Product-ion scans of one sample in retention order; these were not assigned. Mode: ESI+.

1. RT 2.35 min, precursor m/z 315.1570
315.1570/100%|207.0547/10%|251.0803/6%|89.0585/6%|163.0284/6%|120.0789/5%|133.0850/5%|181.0363/5%|277.0940/5%|161.0633/4%|233.0690/4%|189.0459/4%|293.1430/3%|166.0898/3%|208.0560/2%|225.0673/2%|145.0151/2%|177.1091/1%|139.0501/1%|148.0569/1%|188.0945/1%|137.0115/1%

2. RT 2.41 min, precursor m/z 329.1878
89.0599/100%|133.0845/60%|177.1119/50%|144.0777/33%|166.0892/21%|283.1745/15%|87.0425/13%|221.1429/9%|131.0692/7%|134.0894/6%|103.0395/6%|124.0801/5%|193.0655/5%|239.1492/5%|329.1833/4%|135.0964/4%|270.1159/4%|80.0546/4%|272.0753/4%|168.0736/3%|111.0304/3%|217.1043/3%

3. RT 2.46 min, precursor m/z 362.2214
89.0592/100%|133.0853/68%|102.0674/21%|177.1114/20%|80.0548/16%|124.0801/12%|146.0922/8%|155.0977/7%|90.0635/6%|221.1393/4%|166.0865/4%|107.0715/4%|87.0435/4%|111.0732/4%|178.1162/3%|144.0774/3%|360.1878/3%|199.1241/3%|168.1095/2%|117.0915/2%|134.0906/2%|283.1752/2%

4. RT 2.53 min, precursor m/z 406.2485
89.0595/100%|133.0847/68%|177.1120/30%|124.0795/21%|80.0546/20%|102.0674/20%|155.0993/14%|146.0952/12%|87.0449/11%|144.0775/9%|403.7100/8%|166.0906/7%|111.0742/6%|221.1364/6%|164.1053/4%|107.0689/4%|90.0635/4%|131.0697/4%|404.2155/4%|199.1237/3%|251.0813/3%|120.0767/3%

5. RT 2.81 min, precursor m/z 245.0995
245.0984/100%|124.9630/12%|184.0667/8%|170.0618/8%|180.1067/8%|167.1058/7%|154.0773/6%|209.1054/6%|121.0382/6%|191.0235/6%|127.0763/6%|158.1007/5%|107.0836/5%|164.0513/3%|186.0807/3%

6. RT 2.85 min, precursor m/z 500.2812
380.3290/100%|500.2796/99%|381.3319/23%|199.1319/18%|133.0842/9%|89.0592/8%|464.2810/8%|497.2049/5%|166.0890/5%|463.2822/5%|233.0730/4%|364.2991/4%|353.2505/4%|497.2614/4%|98.0980/4%|97.0653/4%|156.0854/4%|382.3411/4%|482.3261/4%|497.3015/4%|161.1348/4%|120.0823/4%

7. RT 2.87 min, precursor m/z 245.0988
245.0968/100%|241.1327/15%|142.9997/12%|198.1703/10%|205.1296/9%|220.0156/9%|230.9646/7%|238.0651/7%|207.0673/6%|180.9993/5%|167.0894/3%

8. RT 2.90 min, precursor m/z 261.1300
261.1295/100%|88.0759/6%|123.1122/4%|234.0990/4%|259.1227/4%|199.1024/4%|109.1004/4%|115.0506/3%|131.0841/3%|203.0514/3%|142.0813/2%

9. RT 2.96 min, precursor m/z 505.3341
505.3341/100%|503.3140/11%|89.0604/3%|173.0780/2%|133.0852/2%|192.0740/2%|133.0659/2%|294.2278/1%|144.0759/1%|323.1619/1%|449.3162/1%|443.2134/1%|140.1443/1%|421.2585/1%|433.2882/1%|159.1077/1%|213.1271/1%|169.1360/1%|271.0008/1%|368.1891/1%|241.1859/1%|276.1099/1%

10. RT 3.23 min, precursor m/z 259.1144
259.1134/100%|198.1841/19%|242.2135/9%|86.0615/7%|95.0883/6%|186.0420/6%|104.0652/6%|157.0497/6%|222.1607/5%|93.0670/5%|116.0688/5%|129.0553/4%|200.1980/4%|250.0076/4%|240.1647/4%|156.1750/4%|241.1560/3%|235.0887/3%|257.1099/3%|199.1885/2%

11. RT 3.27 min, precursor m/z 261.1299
261.1303/100%|214.2158/33%|259.1157/8%|109.1025/7%|118.0833/7%|122.0841/6%|199.1234/6%|181.1578/6%|81.0679/6%|88.0773/6%|129.0994/5%|197.1038/5%|198.1807/5%|215.2131/5%|212.1273/4%|259.0154/4%|199.1851/4%|195.0157/4%|137.1302/4%|112.0838/3%|155.1470/3%

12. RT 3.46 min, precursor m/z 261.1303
261.1273/100%|259.1165/18%|229.1457/11%|240.1171/11%|89.0633/11%|223.1631/11%|211.0261/10%|199.1659/8%|158.0116/6%|177.0113/6%|225.7666/3%

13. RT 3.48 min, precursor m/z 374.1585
374.1592/100%|268.0598/30%|318.0954/21%|222.0549/14%|296.0912/12%|229.0773/10%|346.1378/6%|300.0854/5%|170.0605/5%|81.0688/5%|194.0561/5%|234.0495/4%|285.0597/4%|355.2428/4%|212.0661/4%|196.0761/4%|83.0505/4%|331.1090/4%|177.1605/3%|304.1774/3%|297.0948/3%|301.0890/3%

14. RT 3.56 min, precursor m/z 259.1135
259.1149/100%|80.8894/10%|199.9325/8%|85.1006/7%|175.1084/6%|82.0726/5%|102.0562/5%|107.0862/4%|121.0002/4%|230.2060/4%

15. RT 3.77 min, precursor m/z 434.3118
254.2484/100%|236.2347/27%|434.3121/16%|255.2499/14%|238.2542/14%|416.3075/11%|398.2993/9%|237.2419/9%|175.1465/7%|272.2589/7%|235.1231/6%|93.0710/4%|125.0940/4%|110.1076/4%|107.0681/4%|129.0240/4%|373.2410/4%|199.1685/3%|224.2404/3%|254.2054/3%|183.1788/3%|308.0310/3%

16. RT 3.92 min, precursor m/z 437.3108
199.1688/100%|200.1721/15%|379.2073/9%|299.2545/7%|274.2740/7%|256.2650/7%|319.1857/5%|435.2378/4%|89.0595/3%|133.0844/3%|121.1022/3%|93.0681/3%|99.0795/3%|85.1009/3%|298.2705/2%|177.1633/2%|135.1146/2%

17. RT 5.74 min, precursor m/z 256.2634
256.2668/100%|239.1452/13%|84.0803/7%|238.2525/5%|111.0802/5%|133.0864/5%

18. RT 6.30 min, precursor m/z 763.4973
761.4974/100%|763.4982/57%|759.4882/20%|760.4919/18%|255.2302/7%|703.4930/5%|143.1077/5%|480.2767/5%|311.2960/3%|87.0434/3%

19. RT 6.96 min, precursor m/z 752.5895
752.5875/100%|283.2639/52%|339.3260/40%|199.1693/34%|143.1074/30%|227.2010/26%|340.3305/10%|228.2097/8%|255.2369/7%|200.1718/7%|311.2967/6%|89.0608/6%|117.0898/5%|750.4933/5%|171.1367/5%|749.4905/5%|81.0714/5%|137.1102/4%|379.0977/4%|99.0830/3%|171.1159/3%|177.1106/3%

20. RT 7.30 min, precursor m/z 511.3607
511.3644/100%|227.2005/37%|142.0258/13%|255.2357/12%|369.3599/9%|137.0577/8%|161.1334/7%|89.0609/7%|312.2973/6%|509.2152/6%|509.3160/6%|499.2298/4%|233.2189/4%|509.1540/4%|85.1022/3%|97.0989/3%|370.3520/3%|375.3296/3%|138.1434/3%|137.1311/3%|275.2587/3%|201.0770/3%

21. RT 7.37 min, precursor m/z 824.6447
824.6453/100%|227.2005/35%|228.2023/7%|283.2656/6%|199.1715/4%|821.5572/3%|255.2342/2%|171.1367/2%|779.5972/2%|121.0988/2%|143.1080/1%|311.2915/1%|822.5351/1%|229.2034/1%|271.2217/1%|133.0865/1%|820.5481/1%|465.2883/1%|359.2873/1%|496.8022/1%|173.1030/1%|525.4509/1%

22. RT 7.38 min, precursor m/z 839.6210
227.1998/100%|255.2320/17%|228.2031/15%|199.1683/13%|200.1734/2%

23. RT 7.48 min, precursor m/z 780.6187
780.6191/100%|227.1998/44%|228.2045/6%|171.1385/5%|283.2646/5%|199.1681/2%|255.2291/2%|776.5166/1%|229.2060/1%|359.2737/1%|175.1323/1%|284.2689/1%|117.0909/1%|693.9878/1%|777.5638/1%

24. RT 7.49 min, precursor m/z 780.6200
780.6208/100%|227.2004/47%|228.2031/8%|171.1376/6%|199.1676/4%|255.2340/4%|776.5253/3%|777.5219/3%|283.2567/3%|117.0924/3%|693.9927/3%|143.1033/2%|228.1618/2%|736.0370/1%|156.1009/1%|116.0683/1%|200.1703/1%|105.0673/1%|311.2936/1%|545.3616/1%|146.1118/1%

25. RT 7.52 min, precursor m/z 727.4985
727.4975/100%|501.3040/22%|264.2697/6%|227.1998/6%|502.3065/5%|319.1352/4%|228.2031/4%|708.5818/3%|413.2509/3%|725.5238/3%|457.2722/2%|503.3135/2%|724.5402/2%|427.4276/2%|414.2553/2%|723.5314/1%|527.3165/1%|529.3422/1%|458.2831/1%|473.2781/1%|546.5309/1%|95.0841/1%

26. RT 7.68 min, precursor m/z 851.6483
227.2005/100%|255.2318/98%|256.2354/15%|228.2028/14%|807.9974/6%

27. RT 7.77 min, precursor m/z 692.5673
692.5686/100%|227.1993/39%|552.5349/27%|311.2950/13%|143.1050/9%|414.3003/8%|228.2011/7%|553.5429/6%|534.5222/4%|326.3083/4%|171.1419/3%|121.1011/3%|227.1667/3%|156.1028/3%|229.2121/3%|554.5317/2%|283.2655/2%|199.1677/2%|535.5283/2%|255.2248/2%|312.2974/2%|135.1171/2%

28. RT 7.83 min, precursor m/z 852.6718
852.6768/100%|171.1373/96%|311.2934/86%|255.2311/23%|227.2011/22%|312.2977/19%|172.1403/10%|808.0013/10%|228.2050/4%|256.2329/4%|283.2629/3%

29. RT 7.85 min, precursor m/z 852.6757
852.6785/100%|311.2948/36%|171.1375/30%|255.2314/20%|227.2014/20%|808.0067/9%|312.2975/5%|172.1399/4%|256.2356/3%|228.2055/3%|199.1703/2%|809.0035/2%|283.2596/1%|303.2168/1%|675.9762/1%|443.3683/1%|117.0905/1%|257.2424/1%|133.0872/1%|313.2942/1%

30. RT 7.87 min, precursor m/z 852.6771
852.6773/100%|227.1999/19%|255.2310/19%|807.9991/17%|171.1378/13%|311.2957/10%|199.1680/6%|283.2628/4%|309.2808/4%|808.9984/3%|850.6703/3%|200.1725/2%|848.5596/2%|228.2045/2%|256.2356/2%|850.0550/2%|284.2666/2%|675.9697/2%|312.2975/2%|563.9606/2%|291.2163/1%|233.1763/1%

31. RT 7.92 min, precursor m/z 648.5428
648.5400/100%|227.2001/43%|264.2693/23%|632.6281/12%|508.5115/10%|228.2060/10%|265.2699/6%|143.1081/6%|633.6386/5%|393.3680/4%|311.2874/4%|252.2684/3%|392.9177/3%|199.1713/2%|231.2070/2%|603.4420/2%|645.6288/2%|117.0889/2%|149.1347/2%|209.0555/2%|294.2432/2%|515.3447/2%

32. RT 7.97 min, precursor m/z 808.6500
808.6506/100%|311.2944/40%|171.1375/37%|227.2002/23%|255.2307/23%|312.2962/8%|172.1417/4%|256.2336/3%|228.2027/2%|352.1814/1%|805.5567/1%|199.1697/1%|85.1004/1%|804.5455/1%

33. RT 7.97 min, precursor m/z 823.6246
255.2315/100%|227.2001/90%|256.2357/16%|228.2039/12%|311.2932/7%|171.1370/7%|283.2609/3%

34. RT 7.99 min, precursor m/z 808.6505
808.6517/100%|255.2318/23%|227.2005/17%|171.1385/4%|228.2057/3%|199.1678/3%|283.2666/3%|311.2938/3%|256.2340/3%|352.1800/3%|309.2753/1%|804.5427/1%|334.1695/1%|95.0891/1%|200.1711/1%|312.3029/1%|85.9977/1%|517.4797/1%|307.2731/1%|223.0581/1%|725.4324/1%|259.1329/1%

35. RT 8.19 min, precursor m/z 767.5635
767.5656/100%|764.6230/13%|765.6246/6%|311.2921/3%|199.1686/3%|310.2820/2%|763.6217/2%|171.1400/2%|200.1722/2%|309.2825/1%|765.5439/1%|121.1010/1%|395.3881/1%|227.2037/1%|255.2356/1%|117.0921/1%|528.4944/1%|339.1112/1%|527.4869/1%|727.3568/1%|475.3063/1%|311.1844/1%

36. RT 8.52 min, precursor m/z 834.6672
227.2001/100%|309.2780/81%|834.6648/45%|310.2826/18%|228.2025/13%|311.2831/2%

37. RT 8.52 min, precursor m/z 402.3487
402.3498/100%|137.0595/46%|177.0891/24%|136.0504/10%|138.0657/9%|121.0632/6%|108.0567/6%|163.0757/3%|109.0674/3%|151.0731/3%|191.1047/3%|220.1494/3%|135.0793/2%|131.0829/2%|124.0500/2%|159.0826/2%|123.0457/2%|85.1024/2%|164.0764/2%|115.0529/2%|400.3642/2%|178.0952/1%

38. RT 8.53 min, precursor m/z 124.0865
124.0871/100%|123.9630/20%|123.0898/18%|124.1338/4%

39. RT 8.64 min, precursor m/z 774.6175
227.2002/100%|309.2784/87%|770.5846/27%|771.5862/18%|310.2818/16%|228.2038/15%|772.5936/3%

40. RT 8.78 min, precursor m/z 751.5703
751.5698/100%|748.6323/4%|749.6330/3%|227.1991/2%|309.2783/2%|310.2814/1%|228.2031/1%|747.6248/1%

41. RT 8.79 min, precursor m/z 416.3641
416.3646/100%|151.0751/96%|191.1064/15%|150.0681/13%|152.0792/12%|177.0906/10%|205.1213/8%|123.0790/5%|122.0741/4%|107.0480/4%|95.0849/3%|164.0824/2%|149.0961/2%|85.1001/2%|165.0904/2%|163.0754/2%|161.0930/2%

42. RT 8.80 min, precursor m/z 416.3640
151.0752/100%|416.3649/83%|191.1071/23%|150.0669/16%|177.0902/10%|152.0802/10%|205.1222/6%|123.0784/6%|135.0805/4%|122.0700/3%|137.0602/3%|107.0484/3%|95.0838/3%|162.0641/2%

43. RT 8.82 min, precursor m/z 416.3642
151.0750/100%|416.3646/93%|191.1053/17%|150.0674/16%|177.0901/10%|123.0795/9%|152.0792/9%|205.1217/4%|135.0798/3%|122.0697/2%|178.0946/2%|176.0813/2%

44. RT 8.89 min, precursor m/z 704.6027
704.6043/100%|227.2010/43%|309.2773/30%|283.2623/17%|255.2305/14%|228.2075/7%|702.5905/6%|310.2832/5%|311.2887/5%|350.1581/4%|189.1237/3%|256.2287/3%|354.3155/2%|95.0845/2%|199.1674/2%|650.4255/2%|176.1079/2%|284.2585/2%|209.1009/2%|701.5491/2%|276.1528/2%|701.5197/2%

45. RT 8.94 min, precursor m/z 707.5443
707.5443/100%|704.5490/3%|227.1996/3%|322.1670/1%|705.6080/1%|705.5497/1%|566.5482/1%|350.1575/1%|309.2791/1%|286.1437/1%|574.4130/1%|507.3680/1%|255.2355/1%|351.1544/1%|310.2770/1%|135.1177/1%

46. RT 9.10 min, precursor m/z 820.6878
820.6893/100%|255.2315/43%|309.2775/37%|311.2939/16%|227.2002/15%|818.6707/14%|283.2648/8%|256.2332/8%|310.2828/6%|312.2967/5%|228.2041/2%|257.2345/2%|89.0613/2%|541.3692/2%|817.5765/1%|95.0844/1%|284.2651/1%|299.2547/1%|133.0853/1%|109.1035/1%|415.3384/1%|816.5920/1%

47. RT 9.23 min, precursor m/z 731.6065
227.1999/100%|311.2937/95%|255.2309/75%|283.2626/71%|312.2969/19%|284.2650/12%|256.2366/11%|228.2030/10%|313.2980/3%

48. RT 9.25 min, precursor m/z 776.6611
776.6603/100%|255.2334/23%|227.1994/15%|256.2347/14%|309.2794/13%|311.2924/11%|693.9988/9%|228.2037/5%|774.6464/5%|736.0356/5%|695.0031/4%|237.2386/4%|663.4468/3%|386.0954/3%|243.9493/3%|754.6520/3%|293.2132/3%|346.9726/3%|117.1047/3%|224.2349/3%|236.2394/3%|250.2514/3%

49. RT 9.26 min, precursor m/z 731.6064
227.2007/100%|311.2946/85%|283.2624/32%|255.2321/29%|312.2988/25%|228.2049/12%|256.2363/6%|284.2703/4%|687.4624/3%

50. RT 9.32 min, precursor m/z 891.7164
283.2628/100%|284.2659/18%|311.2952/13%|255.2297/11%|312.2991/3%|285.2694/2%

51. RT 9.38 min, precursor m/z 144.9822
121.9646/100%|144.9811/60%|131.9645/11%

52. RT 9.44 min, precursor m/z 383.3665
383.3692/100%|135.1149/51%|161.1276/19%|95.0836/15%|107.0865/15%|147.1179/14%|133.0989/13%|159.1141/13%|148.1181/12%|81.0681/12%|79.0526/12%|93.0697/11%|123.1116/10%|301.2902/10%|259.2494/9%|193.1935/9%|175.1440/9%|247.2347/9%|255.2082/8%|153.9387/8%|215.1772/8%|119.0837/7%

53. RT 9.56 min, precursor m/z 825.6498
825.6439/100%|283.2655/4%|284.2712/3%|821.6960/2%|822.6924/2%|311.3025/1%|255.2309/1%|664.4895/1%|569.3983/1%|118.0990/1%|309.2797/1%|345.1714/1%|741.6913/1%|769.2239/1%|262.2568/1%|456.2932/1%|587.4055/1%|368.3875/1%|404.2073/1%|312.2982/1%|264.2681/1%|523.1970/1%

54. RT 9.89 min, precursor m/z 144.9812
121.9646/100%|144.9816/32%|131.9608/11%|114.6494/4%

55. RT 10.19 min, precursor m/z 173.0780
173.0772/100%|155.9794/32%|148.9790/14%|144.9804/14%|141.0715/10%|153.9610/9%|142.9700/8%|163.9772/7%|132.0036/6%|128.9839/6%|154.9625/6%|127.9791/5%|156.9711/3%

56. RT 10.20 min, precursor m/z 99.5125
97.0102/100%|88.0035/8%|78.9991/7%|89.9516/7%|98.0040/7%|96.0116/6%

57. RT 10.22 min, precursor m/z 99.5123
97.0097/100%|88.0043/23%|98.0074/8%|87.0048/5%|96.0076/5%|89.0051/3%|92.9461/2%|97.1217/2%|78.0013/2%

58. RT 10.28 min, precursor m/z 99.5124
96.0089/100%|97.0091/77%|87.0042/72%|88.0051/9%|90.9483/5%|77.9991/4%|88.0234/3%|98.0067/3%|92.9454/2%|94.9356/2%

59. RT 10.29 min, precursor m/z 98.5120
96.0101/100%|87.0039/78%|97.0088/56%|86.0053/18%|95.0105/12%|90.9417/11%|88.0054/9%|95.0332/6%|74.9376/6%

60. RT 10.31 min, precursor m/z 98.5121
96.0102/100%|87.0052/77%|97.0102/27%|90.9482/18%|95.0112/17%|87.0685/9%|86.0075/7%|95.0313/5%|86.9367/3%

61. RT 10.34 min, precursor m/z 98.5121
96.0086/100%|87.0040/64%|90.9461/17%|82.0028/13%|77.9991/11%|88.0017/9%|95.9652/7%

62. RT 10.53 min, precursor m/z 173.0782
148.9763/100%|173.0781/64%|130.9701/39%|89.9406/34%|150.0125/24%|90.9461/21%|125.9626/19%|112.9537/12%|107.9490/11%|153.9587/10%|96.9337/7%|149.9822/7%|135.9453/6%|101.0063/6%|128.1384/6%|117.9440/5%|150.9718/5%|154.9642/5%|143.9701/4%

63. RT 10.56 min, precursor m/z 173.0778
173.0767/100%|148.9765/86%|130.9671/84%|150.0161/30%|153.9552/29%|89.9416/25%|125.9604/24%|132.0044/20%|107.9487/15%|136.9912/15%|155.9630/14%|102.9499/14%|90.9592/13%|154.0083/12%|85.9436/11%|87.0441/11%|131.9599/10%|114.9698/9%|90.9459/9%|153.9774/8%|122.0161/8%|110.9795/7%

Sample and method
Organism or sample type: Homo sapiens
Acquired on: maXis
Extract: 90% ethanol
Method: RP C18 LC-MS/MS positive, maXis qTOF
Material: feces (swab extract)
Project: AMG 500 antibiotics 09222016
